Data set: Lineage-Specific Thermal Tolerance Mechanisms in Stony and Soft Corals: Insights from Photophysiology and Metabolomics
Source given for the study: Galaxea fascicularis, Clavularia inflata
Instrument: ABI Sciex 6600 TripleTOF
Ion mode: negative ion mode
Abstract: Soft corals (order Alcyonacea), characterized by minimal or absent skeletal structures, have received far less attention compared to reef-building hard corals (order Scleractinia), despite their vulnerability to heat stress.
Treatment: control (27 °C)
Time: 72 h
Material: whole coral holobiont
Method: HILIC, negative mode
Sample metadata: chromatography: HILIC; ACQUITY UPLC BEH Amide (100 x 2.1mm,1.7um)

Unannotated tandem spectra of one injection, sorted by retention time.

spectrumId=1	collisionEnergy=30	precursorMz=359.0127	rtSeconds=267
mass/charge   Abund [%]
-----------------------
    217.003         100
     59.014          41
    201.024          31
    173.013          19
    156.982           6

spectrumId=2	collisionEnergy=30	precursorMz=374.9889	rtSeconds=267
mass/charge   Abund [%]
-----------------------
    217.001         100
    173.012          17
     59.015           9

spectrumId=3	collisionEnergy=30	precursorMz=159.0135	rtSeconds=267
mass/charge   Abund [%]
-----------------------
     59.015         100
    116.925           7

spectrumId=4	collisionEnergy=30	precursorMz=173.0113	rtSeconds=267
mass/charge   Abund [%]
-----------------------
    136.940         100
     43.019          15

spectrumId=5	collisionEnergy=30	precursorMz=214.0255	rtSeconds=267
mass/charge   Abund [%]
-----------------------
    130.087         100
     57.977          67

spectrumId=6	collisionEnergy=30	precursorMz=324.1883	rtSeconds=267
mass/charge   Abund [%]
-----------------------
    209.122         100
    211.109          80
    152.057          68
    144.028          17
    114.053          15

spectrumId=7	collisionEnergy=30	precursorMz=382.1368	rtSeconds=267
mass/charge   Abund [%]
-----------------------
    265.145         100
    161.042          35
    261.958          15

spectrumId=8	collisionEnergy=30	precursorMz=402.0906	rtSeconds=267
mass/charge   Abund [%]
-----------------------
    184.054         100
    402.089          48
    111.008          20
    139.032          17

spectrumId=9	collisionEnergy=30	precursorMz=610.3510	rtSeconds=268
mass/charge   Abund [%]
-----------------------
    610.352         100
    426.271          31
    258.961          20
    426.300           8

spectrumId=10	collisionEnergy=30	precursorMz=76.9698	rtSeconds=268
mass/charge   Abund [%]
-----------------------
     59.970         100
     76.974          89

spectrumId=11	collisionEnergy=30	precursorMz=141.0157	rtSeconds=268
mass/charge   Abund [%]
-----------------------
     59.014         100

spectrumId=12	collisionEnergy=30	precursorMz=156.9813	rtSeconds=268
mass/charge   Abund [%]
-----------------------
     59.014         100

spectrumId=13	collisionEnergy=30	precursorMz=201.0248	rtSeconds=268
mass/charge   Abund [%]
-----------------------
     59.014         100

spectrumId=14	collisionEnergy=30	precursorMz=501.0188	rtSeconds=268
mass/charge   Abund [%]
-----------------------
    217.002         100
    359.014          82
    471.243          36
    320.981          24
    400.977          20
    300.971          11
    201.025           5

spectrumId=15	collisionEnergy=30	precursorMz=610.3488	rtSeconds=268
mass/charge   Abund [%]
-----------------------
    610.358         100
    427.263          17
    426.262          15
    474.950          14
    492.936          11

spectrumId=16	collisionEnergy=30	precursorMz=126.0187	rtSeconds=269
mass/charge   Abund [%]
-----------------------
     42.002         100

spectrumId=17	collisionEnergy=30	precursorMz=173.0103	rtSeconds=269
mass/charge   Abund [%]
-----------------------
     59.016         100
    136.939          51

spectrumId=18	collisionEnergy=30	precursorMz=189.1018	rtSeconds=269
mass/charge   Abund [%]
-----------------------
     59.013         100
     59.021          75

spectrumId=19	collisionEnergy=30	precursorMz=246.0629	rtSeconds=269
mass/charge   Abund [%]
-----------------------
     98.976         100

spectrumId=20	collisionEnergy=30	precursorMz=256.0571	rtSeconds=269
mass/charge   Abund [%]
-----------------------
     59.016         100

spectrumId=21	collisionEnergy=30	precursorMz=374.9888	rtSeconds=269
mass/charge   Abund [%]
-----------------------
    217.004         100
    173.012          38
     59.015          17
    156.980           4

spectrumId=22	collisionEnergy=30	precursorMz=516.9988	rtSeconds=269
mass/charge   Abund [%]
-----------------------
    217.002         100
    374.977          37
    374.996          18
    416.951          18

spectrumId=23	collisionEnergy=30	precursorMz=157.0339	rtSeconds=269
mass/charge   Abund [%]
-----------------------
     59.016         100

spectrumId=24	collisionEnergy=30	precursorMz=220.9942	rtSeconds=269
mass/charge   Abund [%]
-----------------------
     59.013         100
     61.990          19
     65.998           6

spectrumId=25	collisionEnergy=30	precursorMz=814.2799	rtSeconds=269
mass/charge   Abund [%]
-----------------------
    538.279         100
    770.300          80
    686.342          23

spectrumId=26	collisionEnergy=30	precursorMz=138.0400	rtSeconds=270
mass/charge   Abund [%]
-----------------------
    108.023         100
     92.028          46
     79.959          43

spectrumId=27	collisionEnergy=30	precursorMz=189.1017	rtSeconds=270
mass/charge   Abund [%]
-----------------------
     59.014         100

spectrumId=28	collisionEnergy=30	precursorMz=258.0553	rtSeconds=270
mass/charge   Abund [%]
-----------------------
     59.017         100
     88.041          61

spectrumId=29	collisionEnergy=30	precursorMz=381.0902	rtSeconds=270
mass/charge   Abund [%]
-----------------------
    260.952         100
     59.014          42
    149.099          17

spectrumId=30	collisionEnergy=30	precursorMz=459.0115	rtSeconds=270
mass/charge   Abund [%]
-----------------------
    217.008         100
    316.999          69
    440.968          51
    159.012          43
    301.021          42
    115.052          31
    414.972          30
    358.999          28
    201.020          27
    184.040          20
    372.954          19
     59.014          19
    301.029          17
